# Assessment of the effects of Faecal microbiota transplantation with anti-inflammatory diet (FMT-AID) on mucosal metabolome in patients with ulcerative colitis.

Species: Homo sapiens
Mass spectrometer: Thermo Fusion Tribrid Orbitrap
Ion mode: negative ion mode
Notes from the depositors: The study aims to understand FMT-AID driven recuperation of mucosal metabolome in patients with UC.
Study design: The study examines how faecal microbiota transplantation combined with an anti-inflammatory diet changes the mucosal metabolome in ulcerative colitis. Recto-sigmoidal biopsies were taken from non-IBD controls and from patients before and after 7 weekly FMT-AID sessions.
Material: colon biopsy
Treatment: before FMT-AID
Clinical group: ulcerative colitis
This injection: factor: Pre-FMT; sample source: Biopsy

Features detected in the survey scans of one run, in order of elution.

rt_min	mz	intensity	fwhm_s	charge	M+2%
9.25	335.1015	6.2e4	9	1	-
9.25	227.1290	6.1e4	12	-	-
9.25	278.1530	5.5e4	7	-	-
9.25	399.2024	2.7e4	7	-	-
9.25	221.1184	2.2e4	12	-	-
9.25	189.0028	1.1e4	73	-	-
9.25	188.9515	9.9e3	9	-	-
9.25	134.9217	8.2e3	48	-	-
9.25	362.8755	8.0e3	23	-	-
9.25	102.0195	7.9e3	14	-	-
9.28	380.2211	8.0e4	7	-	-
9.28	272.1869	6.9e4	9	-	-
9.28	431.2288	4.2e4	9	-	-
9.28	411.2390	3.6e4	11	-	-
9.28	437.2158	3.4e4	11	-	-
9.28	297.1347	2.8e4	9	-	-
9.28	279.1240	2.1e4	12	-	-
9.28	397.2056	1.7e4	37	-	-
9.28	301.1658	1.6e4	11	-	-
9.28	309.1747	1.5e4	34	-	-
9.28	271.1552	1.5e4	30	-	-
9.28	201.0557	1.5e4	9	-	-
9.28	367.1586	1.4e4	60	-	-
9.28	257.1396	1.3e4	62	-	-
9.28	405.2051	1.1e4	7	-	-
9.28	238.0776	1.1e4	48	-	-
9.28	159.9468	1.1e4	14	-	-
9.28	413.2007	1.0e4	39	-	-
9.28	314.1610	9.6e3	16	-	-
9.28	251.0309	8.4e3	21	-	-
9.31	500.2785	9.5e4	30	1	-
9.31	294.1842	5.2e4	7	-	-
9.31	321.1321	4.1e4	5	-	-
9.31	451.2315	3.1e4	11	-	-
9.31	226.9661	2.7e4	96	-	-
9.31	279.1603	2.2e4	7	-	-
9.31	232.9928	2.2e4	59	-	-
9.31	429.2495	1.7e4	9	-	-
9.31	487.2372	1.4e4	32	-	-
9.31	551.3053	1.2e4	30	-	-
9.31	327.1639	1.0e4	7	-	-
9.31	297.2437	9.5e3	60	-	-
9.31	451.2831	9.1e3	11	-	-
9.31	403.2621	8.4e3	9	-	-
9.34	469.2268	5.9e4	27	-	-
9.34	209.1547	5.3e4	7	-	-
9.34	177.0920	4.8e4	9	-	-
9.34	189.1285	2.1e4	9	-	-
9.34	235.0977	2.1e4	12	-	-
9.34	327.2178	1.7e4	18	-	-
9.34	305.1608	1.7e4	7	-	-
9.34	409.2234	1.5e4	9	-	-
9.34	238.0722	1.3e4	9	-	-
9.34	447.1345	1.1e4	52	-	-
9.34	285.1709	1.0e4	34	-	-
9.34	155.0016	9.2e3	39	-	-
9.37	431.1713	8.5e4	7	-	-
9.37	471.2424	5.9e4	36	-	-
9.37	415.2167	4.7e4	7	-	-
9.37	682.1502	3.8e4	7	-	-
9.37	209.0820	3.2e4	9	-	-
9.37	426.2264	3.1e4	68	-	-
9.37	399.1485	1.4e4	80	-	-
9.37	117.9248	1.1e4	89	-	-
9.37	804.5775	1.0e4	7	-	-
9.37	371.1900	9.5e3	27	-	-
9.37	393.2283	9.4e3	9	-	-
9.40	233.1184	5.7e4	9	-	-
9.40	658.1729	5.0e4	7	-	-
9.40	514.2853	4.4e4	31	1	-
9.40	293.1798	3.4e4	27	-	-
9.40	441.2496	2.5e4	7	-	-
9.40	195.1027	1.2e4	9	-	-
9.40	339.1639	8.8e3	11	-	-
9.43	421.2214	3.5e4	7	-	-
9.43	267.1604	2.5e4	14	-	-
9.43	247.1704	2.1e4	7	-	-
9.46	227.0481	7.1e4	9	-	-
9.46	403.1896	6.5e4	7	-	-
9.46	430.2082	5.2e4	9	-	-
9.46	420.2267	5.0e4	9	-	-
9.46	795.5037	3.7e4	12	1	-
9.46	223.1340	2.8e4	12	-	-
9.46	499.1642	2.2e4	7	-	-
9.46	374.2592	1.8e4	14	-	-
9.46	419.6866	1.5e4	12	-	-
9.49	256.1919	7.2e4	7	-	-
9.49	191.1077	5.8e4	9	-	-
9.49	105.0623	3.1e4	14	-	-
9.49	394.2966	2.5e4	7	-	-
9.49	311.1859	2.4e4	11	-	-
9.49	451.2453	2.3e4	14	-	-
9.49	417.9663	2.2e4	9	-	-
9.49	105.0634	1.6e4	12	-	-
9.49	105.3130	1.3e4	9	-	-
9.52	509.2991	2.9e4	12	-	-
9.52	375.2429	2.6e4	11	-	-
9.52	91.0123	2.3e4	14	-	-
9.52	215.1653	1.7e4	7	-	-
9.52	331.1918	1.6e4	9	-	-
9.52	183.1027	8.6e3	9	-	-
9.55	420.2707	9.2e4	12	-	-
9.55	785.4748	7.9e4	16	1	-
9.55	686.4213	7.5e4	20	1	-
9.55	420.2755	5.4e4	11	-	-
9.55	315.1815	3.8e4	9	-	-
9.55	465.2803	1.9e4	34	-	-
9.55	211.1340	1.8e4	10	-	-
9.58	221.1547	8.9e4	5	-	-
9.58	377.1583	7.7e4	9	-	-
9.58	684.4234	6.2e4	7	-	-
9.58	700.4371	5.8e4	20	1	-
9.58	329.1526	5.3e4	7	-	-
9.58	255.0795	3.7e4	7	-	-
9.58	672.4057	3.6e4	18	1	-
9.58	429.1509	3.2e4	7	-	-
9.58	195.1390	3.0e4	7	-	-
9.58	91.0132	3.0e4	20	-	-
9.58	714.4529	2.4e4	20	1	-
9.58	356.1714	1.7e4	7	-	-
9.58	562.2597	1.2e4	18	-	-
9.61	210.0772	5.2e4	7	-	-
9.61	355.1763	3.8e4	7	-	-
9.61	377.2336	2.3e4	11	-	-
9.61	337.1659	2.3e4	12	-	-
9.61	447.1658	1.9e4	9	-	-
9.61	397.2596	1.6e4	18	-	-
9.61	299.1864	1.4e4	11	-	-
9.61	287.1866	1.3e4	12	-	-
9.64	315.1966	8.6e4	7	-	-
9.64	401.1946	5.2e4	5	-	-
9.64	339.1815	4.0e4	9	-	-
9.64	244.1378	2.8e4	7	-	-
9.64	325.2019	2.7e4	9	-	-
9.64	640.4006	2.3e4	23	-	-
9.64	338.2340	2.1e4	10	-	-
9.64	279.1604	1.7e4	14	-	-
9.64	116.9303	7.9e3	10	-	-
9.67	215.1289	8.4e4	11	-	-
9.67	464.2767	7.3e4	36	-	-
9.67	169.1233	5.1e4	7	-	-
9.67	173.5381	5.0e4	27	-	-
9.67	784.3460	3.8e4	9	-	-
9.67	420.1574	3.5e4	17	-	-
9.67	504.2021	3.1e4	30	-	-
9.67	115.9225	9.9e3	11	-	-
9.67	478.2555	9.4e3	14	-	-
9.69	467.2650	9.9e4	5	-	-
9.69	562.3863	5.9e4	7	-	-
9.69	218.9635	2.7e4	25	-	-
9.69	255.1603	2.5e4	11	-	-
9.69	307.1551	1.9e4	18	-	-
9.69	462.2607	1.3e4	23	-	-
9.69	130.9607	9.4e3	32	-	-
9.72	227.1653	7.4e4	7	-	-
9.72	425.3022	6.9e4	11	1	-
9.72	179.0713	5.3e4	14	-	-
9.72	343.1399	4.3e4	9	-	-
9.72	399.2026	3.0e4	7	-	-
9.72	331.2491	2.5e4	11	-	-
9.72	295.1556	2.0e4	9	-	-
9.72	326.2338	1.8e4	9	-	-
9.72	297.1710	1.4e4	7	-	-
9.72	130.9469	1.4e4	35	-	-
9.75	229.1810	2.3e4	9	-	-
9.75	132.9483	1.5e4	112	-	-
9.75	201.1132	1.1e4	11	-	-
9.78	435.2677	8.9e4	5	-	-
9.78	387.1945	2.0e4	7	-	-
9.78	173.1183	1.6e4	25	-	-
9.81	498.2459	1.0e5	7	-	-
9.81	535.2662	8.4e4	7	-	-
9.81	213.1497	4.9e4	13	-	-
9.81	349.2020	3.2e4	11	-	-
9.81	172.9579	2.1e4	25	-	-
9.84	369.1744	2.0e4	82	-	-
9.84	207.1027	9.7e3	13	-	-
9.87	222.0773	7.2e4	9	-	-
9.87	267.1234	7.0e4	7	-	-
9.87	241.1446	6.8e4	11	-	-
9.87	311.1856	3.5e4	14	-	-
9.87	249.1134	3.0e4	11	-	-
9.87	765.4928	3.0e4	9	-	-
9.87	451.2451	3.0e4	7	-	-
9.87	501.3910	2.7e4	9	-	-
9.87	622.4092	1.7e4	27	-	-
9.87	601.3262	1.4e4	62	-	-
9.90	257.1760	8.6e4	9	-	-
9.90	379.1562	6.4e4	71	1	-
9.90	469.2267	5.7e4	82	1	-
9.90	568.3622	5.7e4	12	1	-
9.90	335.2229	5.2e4	12	-	-
9.90	315.1966	4.7e4	7	-	-
9.90	469.3648	3.6e4	7	-	-
9.90	375.1849	3.0e4	172	-	-
9.90	365.1405	2.9e4	100	-	-
9.90	311.1794	1.8e4	21	-	-
9.90	194.9058	1.4e4	25	-	-
9.90	394.1752	1.2e4	37	-	-
9.90	100.9352	1.2e4	64	-	-
9.90	138.0195	1.2e4	98	-	-
9.90	281.1759	1.2e4	12	-	-
9.90	112.9877	1.1e4	41	-	-
9.90	115.9228	1.0e4	37	-	-
9.90	447.1343	8.9e3	12	-	-
9.93	374.3277	5.4e4	7	-	-
9.93	313.0786	3.2e4	5	-	-
9.93	305.1761	1.8e4	7	-	-
9.93	551.3052	1.6e4	68	-	-
9.93	269.1760	1.5e4	14	-	-
9.93	450.2991	1.4e4	12	-	-
9.93	199.0976	1.2e4	116	-	-
9.96	243.1967	7.7e4	9	-	-
9.96	334.0910	6.0e4	7	-	-
9.96	201.1496	5.6e4	11	-	-
9.96	303.2331	4.0e4	29	1	-
9.96	343.2127	3.6e4	11	-	-
9.96	361.2383	2.8e4	7	-	-
9.96	574.4229	2.6e4	25	1	-
9.96	287.2230	2.6e4	34	-	-
9.96	376.9854	2.1e4	7	-	-
9.96	238.0722	2.1e4	7	-	-
9.96	487.2370	1.7e4	91	-	-
9.96	193.0999	1.7e4	39	-	-
9.96	315.2178	9.5e3	23	-	-
9.99	311.2229	7.6e4	16	1	-
9.99	300.2545	2.9e4	11	-	-
9.99	287.1058	1.7e4	23	-	-
9.99	130.9289	1.4e4	82	-	-
9.99	511.2913	1.4e4	7	-	-
9.99	302.6336	1.4e4	53	-	-
9.99	240.1323	1.3e4	16	-	-
9.99	387.2213	1.1e4	7	-	-
10.02	332.7601	7.2e4	5	-	-
10.02	339.1667	5.2e4	9	-	-
10.02	491.2288	2.9e4	5	-	-
10.02	255.2331	2.0e4	7	-	-
10.02	399.1849	1.2e4	12	-	-
10.02	433.2809	1.1e4	9	-	-
10.05	380.2807	6.0e4	9	-	-
10.05	309.2074	3.6e4	30	-	-
10.05	157.0869	2.1e4	78	-	-
10.05	548.2981	1.7e4	25	-	-
10.05	450.2710	1.4e4	43	-	-
10.05	598.3083	1.4e4	57	-	-
10.05	238.0775	1.0e4	30	-	-
10.08	347.1841	7.7e4	7	-	-
10.08	239.1653	5.8e4	7	-	-
10.08	383.1763	5.3e4	11	-	-
10.08	264.0879	4.5e4	7	-	-
10.08	435.2965	4.4e4	12	-	-
10.08	361.2424	4.0e4	9	-	-
10.08	385.1734	3.3e4	11	-	-
10.08	389.2545	1.4e4	20	-	-
10.08	159.9468	1.4e4	75	-	-
10.08	294.1832	1.2e4	29	-	-
10.08	138.0559	9.7e3	12	-	-
10.11	491.2764	1.0e5	7	-	-
10.11	271.1916	7.4e4	9	-	-
10.11	534.3567	6.9e4	43	1	-
10.11	367.1916	4.5e4	9	-	-
10.11	283.1916	3.1e4	20	-	-
10.11	407.1875	2.1e4	69	-	-
10.11	399.2214	1.5e4	98	-	-
10.11	215.1289	1.3e4	9	-	-
10.11	438.2709	1.1e4	55	-	-
10.11	255.1603	1.0e4	12	-	-
10.11	397.0613	8.7e3	14	-	-
10.14	313.2386	8.5e4	32	1	-
10.14	498.2896	5.1e4	68	-	-
10.14	496.2682	4.3e4	151	-	-
10.14	829.5813	4.1e4	66	-	-
10.14	239.0675	4.0e4	5	-	-
10.14	257.1760	3.4e4	9	-	-
10.14	483.3329	3.3e4	7	-	-
10.14	90.9938	3.3e4	87	-	-
10.14	605.4428	2.0e4	29	-	-
10.14	100.9258	1.2e4	116	-	-
10.17	645.3398	8.8e4	9	-	-
10.17	405.2859	4.4e4	7	-	-
10.17	257.2124	4.1e4	9	-	-
10.17	341.1795	2.5e4	94	-	-
10.17	377.2103	2.4e4	11	-	-
10.17	599.5008	2.2e4	37	1	-
10.17	255.1967	2.0e4	23	-	-
10.17	894.5491	1.6e4	64	1	-
10.17	232.9319	1.4e4	165	-	-
10.17	441.2510	1.3e4	18	-	-
10.20	402.3590	8.8e4	7	-	-
10.20	389.2370	6.9e4	14	-	-
10.20	852.5772	4.8e4	64	1	-
10.20	347.1996	3.8e4	12	-	-
10.20	668.4568	3.1e4	30	1	-
10.20	832.6085	2.9e4	73	1	-
10.20	171.1026	2.3e4	94	-	-
10.20	633.4740	2.2e4	34	-	-
10.20	470.3488	2.0e4	9	-	-
10.20	414.3227	1.9e4	12	-	-
10.20	626.5373	1.4e4	20	-	-
10.20	555.2731	1.3e4	123	-	-
10.20	101.9413	1.2e4	59	-	-
10.23	830.5929	8.9e4	124	-	-
10.23	828.5756	7.1e4	78	-	-
10.23	393.1719	4.8e4	69	-	-
10.23	580.4950	2.6e4	30	-	-
10.23	499.2930	1.9e4	78	-	-
10.23	870.5488	1.6e4	71	-	-
10.23	510.2825	1.4e4	76	-	-
10.23	566.3471	1.4e4	57	-	-
10.23	596.5264	1.3e4	27	-	-
10.23	511.2738	9.8e3	37	-	-
10.23	516.2733	9.5e3	7	-	-
10.23	257.1397	8.2e3	16	-	-
10.26	437.2676	4.7e4	128	-	-
10.26	377.2731	4.5e4	71	-	-
10.26	91.0132	3.2e4	44	-	-
10.26	323.1690	3.2e4	132	-	-
10.26	531.2731	1.8e4	94	-	-
10.26	325.1956	1.6e4	36	-	-
10.26	251.1290	1.2e4	9	-	-
10.26	572.2912	1.2e4	53	-	-
10.26	325.2501	1.1e4	35	-	-
10.26	112.9990	1.0e4	20	-	-
10.26	447.1345	1.0e4	16	-	-
10.29	477.2496	6.0e4	9	-	-
10.29	229.1810	4.0e4	16	-	-
10.29	572.4818	4.0e4	37	1	33
10.29	187.9418	2.0e4	82	-	-
10.29	369.2285	1.9e4	12	-	-
10.29	154.9741	1.4e4	27	-	-
10.29	356.9793	1.4e4	18	-	-
10.29	481.2570	1.3e4	114	-	-
10.29	533.2885	1.0e4	18	-	-
10.29	790.5971	1.0e4	12	-	-
10.29	325.1193	9.4e3	27	-	-
10.32	483.2730	8.0e4	140	1	-
10.32	383.2229	6.8e4	9	-	-
10.32	285.2073	6.7e4	11	-	-
10.32	173.9261	4.5e4	73	-	-
10.32	165.0407	4.0e4	7	-	-
10.32	854.5930	3.1e4	123	-	-
10.32	221.1313	3.1e4	103	-	-
10.32	850.5613	2.8e4	37	1	-
10.32	305.2123	2.7e4	9	-	-
10.32	409.2362	2.4e4	149	-	-
10.32	557.2888	2.0e4	62	-	-
10.32	333.2073	1.6e4	9	-	-
10.32	115.9226	9.1e3	23	-	-
10.35	722.5138	6.7e4	114	1	-
10.35	129.9362	3.6e4	68	-	-
10.35	497.2716	1.2e4	75	-	-
10.38	325.1751	1.5e4	32	-	-
10.38	379.2689	1.1e4	76	-	-
10.38	521.3807	1.0e4	23	-	-
10.41	291.1603	7.3e4	16	1	-
10.41	589.3498	5.3e4	7	-	-
10.41	408.3121	4.8e4	7	-	-
10.41	339.2150	2.7e4	9	-	-
10.41	309.1533	2.7e4	144	-	-
10.41	277.1810	2.2e4	7	-	-
10.41	305.1891	1.8e4	9	-	-
10.41	399.1849	1.1e4	50	-	-
10.44	363.2154	9.7e4	7	-	-
10.44	376.1556	7.3e4	9	-	-
10.44	207.1027	2.7e4	12	-	-
10.44	341.2335	2.6e4	11	-	-
10.44	331.2047	2.2e4	9	-	-
10.44	287.2230	2.1e4	9	-	-
10.44	424.2554	1.1e4	98	-	-
10.47	267.1967	4.5e4	9	-	-
10.47	418.2447	4.1e4	128	-	-
10.47	506.3253	2.1e4	18	-	-
10.47	855.5963	2.0e4	62	-	-
10.47	405.2051	1.7e4	7	-	-
10.47	341.2698	1.0e4	11	-	-
10.50	306.1172	3.9e4	7	-	-
10.50	378.2419	3.2e4	11	-	-
10.50	387.2155	2.8e4	9	-	-
10.50	311.1579	1.7e4	48	-	-
10.50	301.2174	1.4e4	7	-	-
10.50	300.1524	1.4e4	119	-	-
10.53	311.2229	5.6e4	11	-	-
10.53	613.3387	3.6e4	7	-	-
10.53	162.9823	1.4e4	119	-	-
10.53	467.3143	8.9e3	28	-	-
10.56	743.4132	1.0e5	9	1	-
10.56	243.1967	8.5e4	7	-	-
10.56	424.2473	5.5e4	7	-	-
10.56	309.1749	4.5e4	135	-	-
10.56	299.2230	2.6e4	14	-	-
10.56	353.2157	2.4e4	53	-	-
10.56	511.3038	2.2e4	89	-	-
10.56	337.2059	1.9e4	137	-	-
10.56	162.0196	1.1e4	51	-	-
10.56	68.9956	1.0e4	25	-	-
10.56	100.9258	9.9e3	19	-	-
10.59	305.1760	8.0e4	16	1	-
10.59	358.1451	3.9e4	7	-	-
10.59	407.2570	3.7e4	83	-	-
10.59	520.3775	3.6e4	39	-	-
